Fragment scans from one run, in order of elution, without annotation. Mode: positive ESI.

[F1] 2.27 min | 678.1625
strong (>30%): 487.7940 488.7706 489.7695 503.7900 633.8759 634.8762 644.9143 659.9120 661.8699 662.8947

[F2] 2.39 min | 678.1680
strong (>30%): 241.9283 487.7092 489.7188 503.8075 588.9553 614.8068 635.9592 641.0671 659.3052 662.9304

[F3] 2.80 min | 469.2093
strong (>30%): 231.9592 423.9285 450.9627 452.0444
medium (5-30%): 148.1419 214.9717 238.1157 323.0719 433.9363 453.1525

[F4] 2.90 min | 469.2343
strong (>30%): 155.0208 293.0841 294.9905 331.9905 340.8356 386.9592 426.8029 450.8701 451.9263 453.8971

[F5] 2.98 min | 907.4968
strong (>30%): 492.8832 626.9835 627.9528 644.9617 645.9447 889.0462 889.9771
medium (5-30%): 493.8876 578.8966 667.2515

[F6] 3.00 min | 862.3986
strong (>30%): 600.9354 601.8716
medium (5-30%): 599.9832 602.8923 617.8647 860.0450

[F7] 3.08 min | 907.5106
strong (>30%): 492.8319 493.9075 578.7836 626.9702 644.9089 646.0120 889.0135 890.1434
medium (5-30%): 643.8423 891.0530

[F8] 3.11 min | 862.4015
strong (>30%): 600.8981
medium (5-30%): 473.8968 505.9193 594.9592 598.9580 599.9191 601.8444 617.9806 652.8874 844.0486

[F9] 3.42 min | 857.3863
strong (>30%): 839.8967 840.9073
medium (5-30%): 837.9003 839.0033
weak (<5%): 563.8212 598.8903 607.8740 608.9247 609.8343 838.5252

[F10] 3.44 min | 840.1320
strong (>30%): 577.8693 578.8833
medium (5-30%): 576.9664 589.9374 591.0173 592.1056 592.9404 667.3998 805.9422 823.9267

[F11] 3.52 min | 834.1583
strong (>30%): 513.8409 586.9528 603.8710 604.8384
medium (5-30%): 514.8730 563.8876 572.9725 577.8295 815.9537 817.0212

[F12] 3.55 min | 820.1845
strong (>30%): 575.9294 577.9153 802.0339
medium (5-30%): 548.8927 558.8740 575.0355 575.7484 598.9910 642.0220 801.2728

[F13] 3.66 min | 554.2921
strong (>30%): 464.9276 518.0907 521.0154 534.9175 535.8475 536.0631
medium (5-30%): 307.0215 437.4290 471.1816 523.0117

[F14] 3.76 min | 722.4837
strong (>30%): 576.2654 577.3069
medium (5-30%): 396.1385 414.1912 415.1238 702.9894 704.3820 705.0735 705.3901 720.4189

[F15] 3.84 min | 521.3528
strong (>30%): 503.0743 504.0424
medium (5-30%): 164.9653 214.0231 232.0234 290.0110 374.9569 492.8297 505.0319
weak (<5%): 265.9798

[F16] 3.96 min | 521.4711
strong (>30%): 231.9903 375.0288 503.0640 504.0634 506.0774
medium (5-30%): 165.0048 214.0029 291.9557 501.9655 505.1016

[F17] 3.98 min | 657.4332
strong (>30%): 639.0935 640.1305
medium (5-30%): 485.9818 486.9553 503.9897 621.0926 622.1942
weak (<5%): 324.0463 505.0080 641.0817

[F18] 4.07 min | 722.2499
strong (>30%): 704.4366 720.3884
medium (5-30%): 412.1519 414.1722 574.2966 575.2737 576.3246 577.3052 705.4071 706.4278

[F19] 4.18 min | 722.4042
strong (>30%): 704.4175 705.3848
medium (5-30%): 414.1462 576.2808 577.3075 706.3851 720.3624
weak (<5%): 396.1559 415.2074 575.2831

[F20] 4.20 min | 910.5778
strong (>30%): 529.8210 877.9336
medium (5-30%): 497.8113 530.8265 629.9932 630.9567 632.0118 633.0080 893.8278 894.0471

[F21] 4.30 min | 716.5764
strong (>30%): 390.1335 408.0543 570.2189 698.3757 699.3786
medium (5-30%): 251.0222 372.0974 409.1353 552.1214 571.2654

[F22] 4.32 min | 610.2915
strong (>30%): 320.8667 565.0061 577.8793 591.1150 591.9517 593.0168
medium (5-30%): 551.8655 575.0850 594.0973 602.7723

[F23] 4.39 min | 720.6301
strong (>30%): 412.1320 414.1501 574.2793 575.2786 576.2639
medium (5-30%): 577.2717 700.3690 702.4022 704.3679 718.3492

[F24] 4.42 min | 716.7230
strong (>30%): 408.0684 424.8094 442.9260 570.1056 582.9839 681.1987 685.0809 697.0354 698.2936 700.4001

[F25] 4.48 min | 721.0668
strong (>30%): 412.1195 574.2560 575.2587 576.2686 704.4075 705.4444
medium (5-30%): 394.0801 413.1194 414.1567 577.2628

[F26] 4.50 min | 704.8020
strong (>30%): 396.1487 558.2821 559.2533
medium (5-30%): 397.1412 560.2396
weak (<5%): 364.1812 378.1606 379.1818

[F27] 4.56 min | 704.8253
strong (>30%): 396.1368 558.2650 559.2340
medium (5-30%): 378.1317 397.1187 560.3112
weak (<5%): 364.1097 379.1159 382.1742

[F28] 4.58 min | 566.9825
strong (>30%): 530.1215 531.1110 548.0807
medium (5-30%): 291.9406 511.7661 512.0774 513.0295 529.5599 547.1655 549.1439

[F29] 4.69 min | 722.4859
strong (>30%): 414.1220 576.2749 577.2909
medium (5-30%): 396.1302 398.1579 415.0906 578.3187 704.3665 720.4008
weak (<5%): 574.2491

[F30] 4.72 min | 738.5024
strong (>30%): 430.1267 592.2986 720.3733 736.4119
medium (5-30%): 412.1318 414.1754 593.2634 706.4158 707.4000 721.3539

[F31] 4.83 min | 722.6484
strong (>30%): 414.1376 576.2931 577.2885 704.3869
medium (5-30%): 378.1607 415.1549 578.3416 705.3530 706.3950 720.3874

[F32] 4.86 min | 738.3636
strong (>30%): 396.1391 397.1422 706.3589 720.3782 721.3724 736.3403
medium (5-30%): 592.3242 692.3633 719.1002 719.3711

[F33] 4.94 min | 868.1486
strong (>30%): 398.1801 706.4604 707.4388 722.4268 723.4154 866.5595
medium (5-30%): 399.2100 708.4475 848.4881 849.4709

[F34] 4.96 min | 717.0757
strong (>30%): 390.0789 408.1161 410.0613 570.1942 571.2166 697.2358
medium (5-30%): 409.0804 684.2100 688.3691 698.1478

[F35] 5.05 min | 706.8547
strong (>30%): 560.3052 561.3182
medium (5-30%): 380.2613 398.1417 399.1936 562.2515
weak (<5%): 381.2285

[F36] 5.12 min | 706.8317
strong (>30%): 398.1104 560.2740 561.2657
medium (5-30%): 399.1333 562.3083
weak (<5%): 380.0935 380.2681 381.0507

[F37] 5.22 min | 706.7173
strong (>30%): 398.1440 560.3062 561.2767
medium (5-30%): 399.1781 562.2804 704.3330
weak (<5%): 366.1878 380.1570

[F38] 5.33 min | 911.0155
strong (>30%): 398.1858 399.2310 764.4597 765.4472 766.4288 851.5026
medium (5-30%): 706.4070 707.4208 850.5351 908.6158

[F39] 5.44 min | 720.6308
strong (>30%): 412.1437 574.3107 575.3215
medium (5-30%): 413.1720 576.2684 704.3629 718.4933
weak (<5%): 394.1585 454.1999 702.1791

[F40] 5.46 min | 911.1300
strong (>30%): 764.4949 765.4816
medium (5-30%): 706.4522 707.4570 748.4143 766.4700 767.4153 850.4957 851.5145 852.4807

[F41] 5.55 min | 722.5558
strong (>30%): 690.3754 691.3807 704.3875 705.3729
medium (5-30%): 204.0744 576.2691 577.1376 648.2503 706.4418 720.4709

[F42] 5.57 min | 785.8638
strong (>30%): 438.0387 484.1134 555.1880 640.3810 668.3488 669.3638 767.4983 768.4350
medium (5-30%): 253.9676 750.4830

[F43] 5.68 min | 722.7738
strong (>30%): 380.1814 690.3519 691.3162 704.3619 705.3448 706.4424 720.4132
medium (5-30%): 381.1543 576.3413 703.0958

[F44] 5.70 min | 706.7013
strong (>30%): 398.1458 560.2990 561.2493
medium (5-30%): 380.1184 399.1458 562.2926
weak (<5%): 704.3442

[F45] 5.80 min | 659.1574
strong (>30%): 340.8159
medium (5-30%): 308.8200 341.8447
weak (<5%): 309.8727 326.8525

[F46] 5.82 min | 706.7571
strong (>30%): 398.1166 560.3001 561.2609
medium (5-30%): 380.1795 399.0904 562.2685 688.2487
weak (<5%): 381.1671 670.3140 672.9062

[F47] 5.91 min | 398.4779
strong (>30%): 133.1001 157.0420 327.1041 380.0569 382.2015 383.0269
medium (5-30%): 171.1058 182.9194 252.9850 368.2721

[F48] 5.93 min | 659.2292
strong (>30%): 340.8179
medium (5-30%): 308.8148 341.8179
weak (<5%): 326.8263

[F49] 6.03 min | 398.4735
strong (>30%): 119.0263 126.0654 147.0792 157.0040 185.0452 327.1370 328.0865 352.8025 382.1113 383.0024

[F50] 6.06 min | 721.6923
strong (>30%): 360.9581 687.8537 702.1133 703.0513 703.3951 704.1583 705.1978
medium (5-30%): 395.1824 685.0710 704.4192

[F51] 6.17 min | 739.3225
strong (>30%): 621.2223 720.3910 721.3112
medium (5-30%): 271.0526 413.1194 431.0578 508.0573 579.1600 593.2628 722.2955

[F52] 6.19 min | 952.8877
strong (>30%): 560.2760 806.4467 807.4451 808.4690 892.5198 893.4981
medium (5-30%): 398.1718 706.4206 748.4122 749.4969

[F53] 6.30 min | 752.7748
strong (>30%): 522.1680 635.2655 734.4363 735.3922
medium (5-30%): 319.9997 433.0175 451.0574 523.1436 636.2187 736.4332

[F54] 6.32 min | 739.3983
strong (>30%): 621.1962 720.3630 721.2828 722.2893
medium (5-30%): 271.0484 413.1076 508.0836 593.2516 622.2234 719.3779

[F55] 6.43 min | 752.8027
strong (>30%): 522.1423 635.2513 734.4559 735.3997
medium (5-30%): 320.0508 433.0261 451.0581 523.1215 636.2346
weak (<5%): 736.3835

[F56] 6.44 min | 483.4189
strong (>30%): 213.9969 466.0751
medium (5-30%): 215.0161 231.9594 337.1243 371.9922 465.1646 467.0501
weak (<5%): 224.1313 354.9649

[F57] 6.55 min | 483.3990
strong (>30%): 318.8665 466.0731
medium (5-30%): 213.9846 214.9369 231.9704 286.8409 319.8514 337.1047 465.1205 467.0411

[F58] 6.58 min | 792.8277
strong (>30%): 774.4610 775.4111
medium (5-30%): 437.1133 647.2784 756.4147 757.4435 762.4124 763.3961 776.4269
weak (<5%): 534.1555

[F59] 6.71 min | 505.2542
strong (>30%): 308.8395 340.8040
medium (5-30%): 280.8696 309.8062 341.8268
weak (<5%): 342.8640 485.9206

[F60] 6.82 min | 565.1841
strong (>30%): 482.9115 483.8275
medium (5-30%): 318.8231 512.0029 530.0647 531.1484 545.0335 546.1551 546.9029 548.0574

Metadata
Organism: Fungi
Mass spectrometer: amaZon X
Study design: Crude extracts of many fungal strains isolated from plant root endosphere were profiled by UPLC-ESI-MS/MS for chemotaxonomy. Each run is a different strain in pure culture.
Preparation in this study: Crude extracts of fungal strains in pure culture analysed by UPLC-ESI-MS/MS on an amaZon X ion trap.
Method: UPLC-ESI-MS/MS, amaZon X
Material: crude extract of pure fungal culture
Setting: root endosphere isolate
Data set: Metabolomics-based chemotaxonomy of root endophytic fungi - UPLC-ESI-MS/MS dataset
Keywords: Endophytes, Fungi
